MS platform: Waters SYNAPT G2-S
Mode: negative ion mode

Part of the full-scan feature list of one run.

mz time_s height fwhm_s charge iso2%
331.0538 152 2.6e4 15 - -
230.1027 154 1.2e5 15 - -
338.8447 154 8.8e4 69 - -
459.0844 154 5.5e4 12 - -
217.0233 154 5.3e4 17 - -
325.1011 154 4.6e4 8 - -
230.8448 154 4.3e4 73 - -
500.7054 154 4.0e4 33 - -
367.7896 154 3.9e4 35 - -
134.0357 154 3.7e4 8 - -
331.0072 154 3.7e4 14 - -
350.0550 154 3.6e4 11 - -
361.1153 154 3.5e4 12 - -
510.7264 154 2.9e4 27 - -
298.8512 154 2.1e4 23 - -
369.7960 154 2.0e4 12 - -
238.0745 156 1.6e5 12 - -
498.7072 156 1.1e5 48 - -
468.7597 156 8.9e4 50 - -
345.8135 156 7.2e4 57 - -
125.0242 156 6.4e4 14 - -
586.7123 156 4.4e4 17 - -
640.6401 156 4.3e4 15 - -
427.0564 156 3.9e4 16 - -
458.7943 156 3.6e4 29 - -
566.7242 156 3.4e4 31 - -
468.0705 156 3.1e4 19 - -
634.6338 156 3.0e4 33 - -
522.6862 156 3.0e4 25 - -
572.7343 156 2.8e4 17 - -
536.6593 156 2.6e4 33 - -
170.8888 156 2.6e4 49 - -
760.5835 156 2.5e4 8 - -
342.9070 156 2.5e4 17 - -
642.6318 156 2.4e4 17 - -
684.2401 156 2.4e4 10 - -
334.8317 156 2.4e4 23 - -
467.7629 156 2.2e4 19 - -
248.8472 158 4.7e5 112 - -
270.0423 158 1.7e5 21 1 -
168.8894 158 1.5e5 112 - -
188.0922 158 1.1e5 12 - -
250.8459 158 1.0e5 71 - -
247.8403 158 9.7e4 63 - -
243.8453 158 9.1e4 109 1 -
278.8807 158 9.0e4 36 - -
339.0711 158 7.9e4 15 - -
294.9215 158 7.4e4 8 - -
520.6881 158 7.3e4 50 - -
370.7941 158 7.2e4 61 - -
350.8087 158 6.6e4 50 - -
291.0211 158 5.4e4 23 - -
390.7789 158 4.6e4 37 - -
116.0352 158 3.7e4 10 - -
374.8072 158 3.5e4 17 - -
246.8514 158 3.4e4 42 - -
378.9323 158 3.2e4 19 - -
570.7402 158 3.1e4 10 - -
259.1284 158 3.1e4 8 - -
252.8429 158 3.0e4 23 - -
620.6562 158 2.9e4 31 - -
619.0942 158 2.9e4 8 - -
220.8867 158 2.9e4 53 - -
242.8505 158 2.8e4 17 - -
237.8874 158 2.5e4 15 - -
497.7023 158 2.1e4 15 - -
366.7974 158 1.9e4 8 - -
444.0736 160 5.0e5 12 - -
265.0854 160 2.3e5 12 - -
346.1064 160 1.7e5 10 - -
325.0119 160 1.1e5 8 - -
508.1306 160 9.5e4 15 - -
446.0678 160 8.0e4 12 - -
116.9281 160 7.1e4 195 - -
329.0796 160 7.1e4 19 - -
280.9926 160 6.9e4 13 - -
466.0555 160 5.9e4 12 - -
279.1063 160 5.0e4 25 - -
321.0682 160 3.7e4 14 - -
348.0959 160 3.6e4 8 - -
254.8549 160 3.5e4 15 - -
610.6884 160 2.9e4 31 - -
357.1755 160 2.9e4 12 - -
193.0307 160 2.9e4 8 - -
141.0011 160 2.8e4 8 - -
373.0338 162 3.0e5 12 1 -
218.0155 162 6.4e4 25 - -
179.8821 162 6.3e4 124 - -
454.9272 162 5.4e4 23 - -
540.1020 162 3.7e4 25 - -
340.0782 162 3.5e4 8 - -
304.0132 164 3.5e5 10 - -
206.0490 164 2.4e5 13 - -
166.0264 164 1.0e5 13 - -
321.9681 164 7.6e4 15 - -
204.0168 164 7.6e4 21 - -
306.0282 164 7.3e4 25 - -
152.0352 164 7.0e4 13 - -
272.8268 164 4.3e4 42 - -
224.0561 164 3.0e4 8 - -
303.0700 166 2.4e5 10 - -
193.0604 166 2.4e5 11 - -
266.0715 166 1.4e5 23 - -
228.0870 166 1.4e5 13 - -
232.1184 166 1.3e5 15 - -
244.0811 168 2.5e5 15 - -
308.0749 168 1.9e5 13 - -
203.0662 168 1.0e5 9 - -
156.0664 168 8.0e4 13 - -
235.9690 168 6.3e4 42 - -
192.0696 168 6.3e4 32 - -
352.9602 171 4.3e5 44 - -
215.0379 171 1.2e5 19 - -
502.0459 171 1.1e5 13 - -
312.9985 171 6.8e4 17 - -
312.9610 171 5.7e4 19 - -
309.0857 171 4.2e4 15 - -
326.9979 171 2.3e4 19 - -
175.0076 173 3.5e5 17 1 -
480.0608 173 2.8e5 19 - -
327.0699 173 1.7e5 17 - -
509.1015 173 1.5e5 15 - -
176.9688 173 8.1e4 17 - -
214.0721 173 7.4e4 17 - -
238.8911 173 6.2e4 88 - -
229.0150 175 1.6e5 34 - -
152.8958 175 1.1e5 74 - -
286.8020 175 7.7e4 75 - -
241.0321 175 7.2e4 8 - -
438.9968 175 5.1e4 15 - -
490.7350 175 4.1e4 21 - -
184.9347 175 2.1e4 14 - -
273.1448 177 3.9e5 12 - -
218.9933 177 1.9e5 10 - -
196.8856 177 1.5e5 40 - -
288.0199 177 1.5e5 30 - -
347.0853 177 9.9e4 23 - -
180.9116 177 4.5e4 70 - -
230.9477 177 4.2e4 8 - -
396.9837 181 2.0e5 14 - -
197.0814 181 1.4e5 19 - -
240.0358 181 1.3e5 10 - -
425.0156 181 7.4e4 10 - -
298.0476 181 5.0e4 10 - -
350.7942 181 4.3e4 17 - -
282.9543 181 3.3e4 10 - -
328.8125 181 2.8e4 21 - -
245.0073 183 4.2e5 40 - -
366.0813 183 2.2e5 10 - -
274.0042 183 1.4e5 44 - -
237.0048 183 1.4e5 13 - -
384.7577 183 9.2e4 19 - -
117.0554 183 8.1e4 13 - -
289.0869 185 2.6e5 19 - -
310.9892 185 9.3e4 10 - -
195.0634 185 8.9e4 15 - -
180.0418 185 5.6e4 15 - -
244.0310 185 3.3e4 23 - -
384.8961 187 1.8e5 13 - -
236.0132 187 1.7e5 23 - -
504.9885 187 9.5e4 21 - -
289.0125 187 5.8e4 11 - -
187.0612 187 5.5e4 17 - -
122.0368 187 2.5e4 23 - -
270.8300 189 1.5e5 15 - -
482.8619 189 1.4e5 17 - -
285.0200 189 8.6e4 13 - -
149.0250 189 7.5e4 38 - -
407.0616 189 5.7e4 25 - -
121.0292 189 2.4e4 17 - -
400.7446 189 2.2e4 15 - -
123.0448 191 5.0e5 44 - -
409.0427 191 2.0e5 19 - -
268.9774 191 7.0e4 32 - -
220.0272 191 4.5e4 17 - -
394.9622 191 3.8e4 27 - -
492.0991 194 2.6e5 15 1 -
176.0379 194 1.0e5 13 - -
270.8242 194 1.0e5 19 - -
308.9353 194 9.3e4 23 - -
231.0822 194 8.7e4 8 - -
420.0557 194 8.3e4 11 - -
466.8954 194 7.0e4 25 - -
503.0335 194 6.1e4 13 - -
353.9635 194 5.8e4 17 - -
490.9984 194 3.5e4 25 - -
394.1335 196 4.3e5 13 - -
176.9848 196 2.8e5 18 - -
196.8848 196 1.4e5 34 - -
625.1397 196 1.2e5 10 - -
154.0162 196 1.1e5 12 - -
246.0085 196 9.0e4 40 - -
262.0105 196 8.7e4 15 - -
310.0376 196 8.0e4 19 - -
254.9815 196 7.2e4 21 - -
325.0096 196 5.6e4 13 - -
178.9482 196 3.6e4 10 - -
328.0673 198 2.6e5 10 - -
466.7686 198 1.3e5 21 - -
336.8594 198 1.1e5 25 - -
